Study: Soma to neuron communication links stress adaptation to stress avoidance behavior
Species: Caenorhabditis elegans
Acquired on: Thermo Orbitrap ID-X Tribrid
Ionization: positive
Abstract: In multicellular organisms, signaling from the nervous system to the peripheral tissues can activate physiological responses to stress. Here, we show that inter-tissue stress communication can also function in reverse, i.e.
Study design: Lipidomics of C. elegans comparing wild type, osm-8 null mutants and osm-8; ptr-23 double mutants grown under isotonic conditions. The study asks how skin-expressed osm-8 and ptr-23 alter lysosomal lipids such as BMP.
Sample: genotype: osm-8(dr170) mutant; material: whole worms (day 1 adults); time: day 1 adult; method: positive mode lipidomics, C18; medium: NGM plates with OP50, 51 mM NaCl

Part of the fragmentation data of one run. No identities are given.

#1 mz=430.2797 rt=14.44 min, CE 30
m/z 88.112 | 100; 243.002 | 25; 103.144 | 24; 208.921 | 24; 337.908 | 23; 317.076 | 22; 159.959 | 20; 217.030 | 18.

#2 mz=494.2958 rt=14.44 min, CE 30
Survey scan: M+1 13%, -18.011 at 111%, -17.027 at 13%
m/z 102.128 | 100; 98.134 | 90; 76.935 | 87; 139.950 | 85.

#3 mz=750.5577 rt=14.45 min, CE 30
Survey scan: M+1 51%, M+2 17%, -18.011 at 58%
m/z 88.112 | 100.

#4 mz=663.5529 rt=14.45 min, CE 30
m/z 495.266 | 100; 551.328 | 59; 439.203 | 26; 607.391 | 25; 496.269 | 14; 552.331 | 9; 608.394 | 5; 383.141 | 4.

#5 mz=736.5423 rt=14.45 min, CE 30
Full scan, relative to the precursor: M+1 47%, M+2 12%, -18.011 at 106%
m/z 164.009 | 100; 235.761 | 95; 228.217 | 84; 105.815 | 80.

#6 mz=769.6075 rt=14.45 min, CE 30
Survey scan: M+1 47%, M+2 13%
m/z 629.552 | 100; 570.547 | 50; 628.541 | 18; 184.074 | 18; 223.099 | 13.

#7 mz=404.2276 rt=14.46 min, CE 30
m/z 88.112 | 100; 59.060 | 28; 102.127 | 28; 133.005 | 24.

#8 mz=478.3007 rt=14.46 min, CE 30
m/z 88.112 | 100; 59.061 | 10; 288.844 | 5; 220.211 | 5.

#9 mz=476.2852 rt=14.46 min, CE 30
m/z 88.112 | 100; 59.060 | 65; 311.865 | 45; 181.120 | 43; 116.115 | 42.

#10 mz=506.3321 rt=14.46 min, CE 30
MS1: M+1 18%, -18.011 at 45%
m/z 88.112 | 100; 59.060 | 24; 438.254 | 19; 60.917 | 16.

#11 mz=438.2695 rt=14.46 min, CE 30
m/z 133.086 | 100; 434.294 | 73; 89.060 | 69; 70.046 | 65; 115.086 | 59; 259.156 | 58; 282.014 | 53.

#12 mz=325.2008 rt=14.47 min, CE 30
m/z 123.080 | 100; 210.886 | 95; 166.205 | 90; 161.212 | 90; 83.995 | 89; 63.036 | 88; 272.244 | 87; 197.899 | 83; 287.287 | 81; 233.119 | 80; 231.084 | 80; 132.143 | 78; 241.067 | 78; 124.844 | 76.

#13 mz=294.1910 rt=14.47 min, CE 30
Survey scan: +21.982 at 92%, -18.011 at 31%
m/z 75.069 | 100; 61.434 | 90; 189.442 | 84; 76.508 | 83; 54.440 | 81; 102.053 | 79; 51.490 | 78.

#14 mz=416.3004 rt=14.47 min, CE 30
m/z 88.112 | 100; 110.540 | 35; 298.668 | 29; 55.214 | 28; 51.441 | 28; 94.457 | 28; 83.419 | 27; 187.566 | 27; 312.610 | 26; 178.220 | 25; 57.693 | 24.

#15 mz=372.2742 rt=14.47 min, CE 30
m/z 88.112 | 100; 151.785 | 22; 132.029 | 22; 73.405 | 21.

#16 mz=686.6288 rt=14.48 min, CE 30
m/z 151.028 | 100; 199.978 | 99; 541.328 | 96; 674.975 | 95.

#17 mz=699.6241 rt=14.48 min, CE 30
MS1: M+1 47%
m/z 99.451 | 100; 225.764 | 99; 86.040 | 98; 142.763 | 96; 197.626 | 95; 239.519 | 89.

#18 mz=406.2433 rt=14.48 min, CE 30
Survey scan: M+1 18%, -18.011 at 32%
m/z 88.112 | 100; 193.499 | 52.

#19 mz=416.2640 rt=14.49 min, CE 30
m/z 88.112 | 100; 119.086 | 30; 63.769 | 27; 118.839 | 25; 95.494 | 23.

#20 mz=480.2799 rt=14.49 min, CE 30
m/z 88.112 | 100; 58.973 | 43; 113.010 | 40; 240.975 | 39.

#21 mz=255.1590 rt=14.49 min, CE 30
m/z 195.138 | 100; 137.097 | 96; 124.777 | 89; 64.293 | 87; 61.836 | 83; 194.874 | 82.

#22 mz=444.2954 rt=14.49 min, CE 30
m/z 88.112 | 100; 102.128 | 36; 59.060 | 33; 166.149 | 29.

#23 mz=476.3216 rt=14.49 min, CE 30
m/z 88.112 | 100; 102.128 | 59; 59.060 | 52; 178.056 | 47; 245.216 | 46; 137.011 | 44.

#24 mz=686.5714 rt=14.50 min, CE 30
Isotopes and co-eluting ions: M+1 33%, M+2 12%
m/z 121.998 | 100; 240.871 | 91; 499.248 | 83.

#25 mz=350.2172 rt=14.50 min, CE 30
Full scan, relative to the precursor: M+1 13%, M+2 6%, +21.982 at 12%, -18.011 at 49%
m/z 101.059 | 100; 187.238 | 96; 97.065 | 89; 305.135 | 86; 60.003 | 82; 52.036 | 79.

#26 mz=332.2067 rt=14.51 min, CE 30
m/z 88.112 | 100; 309.188 | 84.

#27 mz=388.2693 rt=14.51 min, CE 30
m/z 88.112 | 100; 314.907 | 20; 59.060 | 19.

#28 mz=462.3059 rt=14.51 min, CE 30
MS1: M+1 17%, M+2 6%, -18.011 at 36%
m/z 88.112 | 100; 102.128 | 39; 113.060 | 38; 99.044 | 32; 59.060 | 32; 72.064 | 27.

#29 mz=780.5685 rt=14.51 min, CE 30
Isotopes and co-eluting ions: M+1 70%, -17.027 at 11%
m/z 118.122 | 100; 228.238 | 7; 496.929 | 7; 274.161 | 6; 258.716 | 6; 183.066 | 6.

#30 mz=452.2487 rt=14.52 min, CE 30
m/z 89.060 | 100; 239.149 | 97; 133.085 | 88; 323.722 | 60; 124.998 | 59; 330.917 | 58; 209.099 | 54.

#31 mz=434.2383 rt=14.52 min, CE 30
m/z 88.112 | 100; 59.060 | 61; 74.096 | 49; 270.895 | 40; 369.346 | 35; 63.994 | 34; 57.963 | 34; 181.192 | 33; 238.162 | 31.

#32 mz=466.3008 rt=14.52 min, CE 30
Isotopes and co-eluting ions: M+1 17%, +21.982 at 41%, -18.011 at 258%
m/z 75.850 | 100; 112.864 | 89; 64.315 | 82; 59.108 | 82.

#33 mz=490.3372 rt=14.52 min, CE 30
m/z 88.112 | 100; 119.926 | 26; 59.060 | 26; 221.786 | 25.

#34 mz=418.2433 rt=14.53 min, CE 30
m/z 88.112 | 100; 105.406 | 63; 259.647 | 62; 299.544 | 60; 75.793 | 60; 180.015 | 58; 83.614 | 57; 55.880 | 56; 124.615 | 56; 120.425 | 55; 53.616 | 52; 103.101 | 52.

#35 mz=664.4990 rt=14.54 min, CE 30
m/z 496.270 | 100; 552.332 | 70; 495.266 | 45; 608.393 | 29; 440.205 | 25; 551.329 | 16; 439.204 | 14; 497.273 | 6; 383.143 | 4; 553.333 | 4; 384.144 | 3.

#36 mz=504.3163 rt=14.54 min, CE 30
m/z 88.112 | 100; 59.060 | 49; 113.059 | 39; 207.045 | 35; 234.113 | 35; 60.964 | 31; 116.944 | 30.

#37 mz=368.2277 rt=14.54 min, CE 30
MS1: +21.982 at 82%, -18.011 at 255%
m/z 318.454 | 100; 109.359 | 72; 93.576 | 72; 189.985 | 70.

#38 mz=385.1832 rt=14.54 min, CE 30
m/z 97.065 | 100; 88.112 | 58; 109.065 | 38; 233.777 | 37; 279.344 | 33; 113.947 | 32.

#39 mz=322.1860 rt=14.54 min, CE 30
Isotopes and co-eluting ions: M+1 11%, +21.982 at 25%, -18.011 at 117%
m/z 97.638 | 100; 93.782 | 94; 165.181 | 91; 99.697 | 91; 97.048 | 91; 59.884 | 88.

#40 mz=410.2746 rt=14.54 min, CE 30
m/z 123.080 | 100; 114.867 | 84; 62.959 | 81; 371.783 | 81; 401.682 | 80; 117.940 | 76.

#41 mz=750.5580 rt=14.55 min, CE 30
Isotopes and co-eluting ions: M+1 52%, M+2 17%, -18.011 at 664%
m/z 88.112 | 100.

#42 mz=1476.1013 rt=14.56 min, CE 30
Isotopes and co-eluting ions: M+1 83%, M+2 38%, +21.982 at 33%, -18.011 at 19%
m/z 603.535 | 100; 591.534 | 85; 604.537 | 8; 592.544 | 7; 215.790 | 5; 397.884 | 4; 391.435 | 4; 201.772 | 4.

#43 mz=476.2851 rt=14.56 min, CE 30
m/z 59.060 | 100; 88.112 | 80; 102.127 | 69; 253.148 | 51; 93.059 | 40.

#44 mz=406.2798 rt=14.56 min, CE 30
m/z 88.112 | 100; 334.142 | 77; 99.044 | 73; 250.004 | 66; 100.912 | 61; 196.056 | 59.

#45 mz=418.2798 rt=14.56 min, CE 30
m/z 88.112 | 100; 59.060 | 73; 71.049 | 40; 203.778 | 39; 128.156 | 39; 250.176 | 37; 148.875 | 34; 162.821 | 32.

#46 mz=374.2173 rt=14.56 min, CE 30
m/z 88.112 | 100; 59.060 | 69; 129.491 | 56; 57.591 | 54; 101.252 | 44; 158.270 | 44; 78.039 | 43; 61.352 | 43.

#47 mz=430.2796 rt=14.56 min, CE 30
m/z 88.112 | 100; 129.461 | 28; 51.632 | 28; 66.139 | 27; 74.322 | 26; 250.841 | 25; 95.610 | 25.

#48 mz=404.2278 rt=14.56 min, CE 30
m/z 88.112 | 100; 59.060 | 34; 62.956 | 31; 303.148 | 30.

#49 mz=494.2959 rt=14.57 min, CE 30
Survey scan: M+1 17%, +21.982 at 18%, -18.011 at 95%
m/z 221.954 | 100; 52.978 | 90; 223.957 | 85; 156.085 | 82; 140.876 | 77; 124.985 | 74.

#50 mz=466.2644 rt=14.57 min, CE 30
m/z 209.896 | 100; 51.434 | 96; 58.684 | 93; 127.496 | 93; 133.024 | 92; 338.242 | 91.

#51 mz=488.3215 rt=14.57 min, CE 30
m/z 88.112 | 100; 309.393 | 33; 102.127 | 31; 72.270 | 30; 64.252 | 28; 137.610 | 26; 73.817 | 26; 68.546 | 25; 65.267 | 24.

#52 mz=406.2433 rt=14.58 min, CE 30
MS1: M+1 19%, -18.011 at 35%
m/z 88.112 | 100; 288.951 | 48; 86.001 | 45; 50.162 | 40.

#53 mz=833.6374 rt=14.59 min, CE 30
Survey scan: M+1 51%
m/z 102.055 | 100; 307.300 | 8; 589.556 | 6; 184.074 | 5; 95.085 | 5; 135.117 | 4; 121.101 | 3; 102.127 | 3.

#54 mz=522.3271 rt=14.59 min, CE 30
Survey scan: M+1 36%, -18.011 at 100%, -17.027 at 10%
m/z 59.060 | 100; 88.112 | 95; 102.127 | 86; 64.971 | 70; 356.159 | 68; 137.133 | 67; 73.987 | 64.

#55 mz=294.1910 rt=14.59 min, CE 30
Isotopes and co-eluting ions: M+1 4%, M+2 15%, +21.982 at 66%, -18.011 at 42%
m/z 96.616 | 100; 94.957 | 96.

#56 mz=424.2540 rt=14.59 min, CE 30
m/z 89.059 | 100; 215.022 | 97; 84.709 | 93; 59.910 | 90; 73.605 | 88; 93.297 | 84; 205.303 | 82; 84.182 | 80.

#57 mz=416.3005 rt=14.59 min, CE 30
m/z 88.112 | 100; 70.770 | 43; 78.595 | 35; 72.328 | 34; 119.085 | 34; 246.733 | 32; 94.440 | 29; 89.469 | 27.

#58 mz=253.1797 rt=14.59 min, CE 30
m/z 139.315 | 100; 157.087 | 84; 152.329 | 77; 71.298 | 77; 90.312 | 76.

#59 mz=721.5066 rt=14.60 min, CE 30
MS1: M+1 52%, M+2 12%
m/z 685.192 | 100; 100.746 | 97; 77.483 | 96; 114.012 | 85; 89.072 | 82.

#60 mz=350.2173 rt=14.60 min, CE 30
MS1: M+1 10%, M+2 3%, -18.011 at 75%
m/z 104.065 | 100; 133.830 | 86; 107.932 | 85; 101.917 | 76.
